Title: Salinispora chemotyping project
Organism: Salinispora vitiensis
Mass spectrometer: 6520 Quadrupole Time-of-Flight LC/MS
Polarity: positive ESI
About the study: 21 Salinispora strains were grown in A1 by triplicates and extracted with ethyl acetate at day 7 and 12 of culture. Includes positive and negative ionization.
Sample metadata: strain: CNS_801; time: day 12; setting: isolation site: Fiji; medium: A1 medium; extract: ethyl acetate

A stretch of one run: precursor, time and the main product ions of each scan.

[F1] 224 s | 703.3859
MZ,I (%)
177.0890,93.41
207.0972,100.00
208.0939,7.50
221.1175,10.22
283.1497,42.80
284.1430,7.75

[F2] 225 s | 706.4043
MZ,I (%)
207.0962,29.86
207.1235,4.46
283.1532,28.64
327.8556,4.90
330.1967,17.47
360.2016,15.77
525.3593,4.08
673.3590,15.39
674.3757,100.00
674.7262,6.08
675.2706,4.89
675.3798,68.95
676.7498,4.88
700.4946,6.84

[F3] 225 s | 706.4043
MZ,I (%)
177.0880,27.83
178.0853,59.42
206.9560,5.57
207.1004,100.00
210.0763,9.29
253.1359,45.68
253.1796,5.62
253.9446,18.02
255.1344,10.12
330.1998,18.13
448.8222,6.49
698.4791,8.34

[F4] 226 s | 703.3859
MZ,I (%)
177.0853,8.48
207.0913,8.36
283.0887,2.59
283.1507,14.29
283.1788,3.09
283.9258,1.65
285.2113,2.53
357.0320,2.01
359.1832,7.69
359.2066,20.48
359.7852,3.55
359.8111,1.81
360.1820,6.02
360.2076,4.52
673.3821,6.09
698.5961,4.65
699.7949,2.73
703.3860,100.00

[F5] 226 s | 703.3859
MZ,I (%)
177.0937,15.82
207.0986,46.12
253.1357,10.54
253.1527,4.61
283.1172,9.74
283.1499,43.70
284.1550,21.98
286.3584,7.82
329.1896,18.70
358.2837,12.41
359.2034,100.00
359.3566,5.36

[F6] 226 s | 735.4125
MZ,I (%)
125.9991,11.32
126.0168,5.43
283.1503,18.07
284.2718,5.12
359.2003,21.67
671.5413,5.37
673.3723,34.28
699.0881,7.34
703.3848,100.00
703.5747,9.20
704.3864,12.34
704.7374,8.53
705.0793,7.95
735.4089,7.27

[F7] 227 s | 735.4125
MZ,I (%)
207.0939,11.74
207.8530,11.65
283.1522,100.00
283.1964,6.15
283.2269,5.10
359.2013,90.48
674.7734,5.17

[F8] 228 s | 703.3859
MZ,I (%)
207.1026,31.81
207.1913,5.45
283.1533,100.00
283.1992,14.29
359.2027,78.32
673.3582,8.58
674.3771,4.80
700.2736,5.11
701.7375,4.28
703.3897,17.69

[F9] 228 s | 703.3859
MZ,I (%)
177.0881,100.00
207.0991,74.41
208.0966,65.92
208.1353,8.18
283.1484,51.12

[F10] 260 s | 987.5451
MZ,I (%)
177.0873,38.72
207.0979,42.53
283.1497,100.00
341.1817,5.33
597.3276,12.77

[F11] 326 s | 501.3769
MZ,I (%)
162.1934,2.41
163.0699,23.21
164.0728,15.83
207.0977,15.65
209.1194,3.56
239.1235,13.42
239.1828,4.50
253.1395,5.54
283.1416,11.12
363.2574,4.19
393.2926,16.65
393.3291,4.76
394.2407,2.98
394.2901,11.63
394.3223,4.40
469.3470,13.59
470.3660,2.23
501.3764,100.00

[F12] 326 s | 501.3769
MZ,I (%)
163.0730,100.00
177.0874,16.46
178.0944,10.22
180.1073,4.49
209.1178,11.04
239.1236,7.25
501.3768,30.62

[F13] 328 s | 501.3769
MZ,I (%)
123.0789,8.34
163.0720,100.00
164.0752,9.53
177.0884,26.32
209.1163,13.72
501.3770,31.52

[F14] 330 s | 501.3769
MZ,I (%)
163.0727,100.00
164.0734,22.11
164.0988,4.38
164.8384,4.40
177.0876,25.46
206.1358,4.59
209.1143,7.64
343.2556,20.63
501.3779,21.95

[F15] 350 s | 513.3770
MZ,I (%)
177.0898,35.50
207.0988,82.57
208.1090,4.21
253.1201,21.22
253.1411,26.15
283.1510,100.00
284.1441,16.16
339.0512,4.17
434.8524,4.96
437.3234,43.58
513.3777,11.37

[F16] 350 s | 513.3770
MZ,I (%)
177.0910,100.00
191.1019,9.38
207.0996,57.03
253.1389,10.71
283.1492,27.03
437.3234,11.18
513.3779,5.83

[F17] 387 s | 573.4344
MZ,I (%)
177.0831,8.13
283.1541,97.27
283.2603,6.84
283.9717,5.55
284.0372,4.57
329.1957,40.06
329.2306,11.59
359.2024,47.12
359.4418,8.85
465.3537,7.46
466.3581,20.28
541.4066,100.00
541.7319,6.20

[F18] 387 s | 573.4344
MZ,I (%)
177.0858,65.92
207.0943,39.48
223.1311,19.36
253.1436,100.00
253.2077,5.47
283.1231,7.43
283.1508,16.83
329.1914,40.87
465.2722,4.76
465.3483,39.70
465.4044,5.19

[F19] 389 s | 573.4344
MZ,I (%)
177.0872,100.00
207.1019,14.71
291.2142,20.81
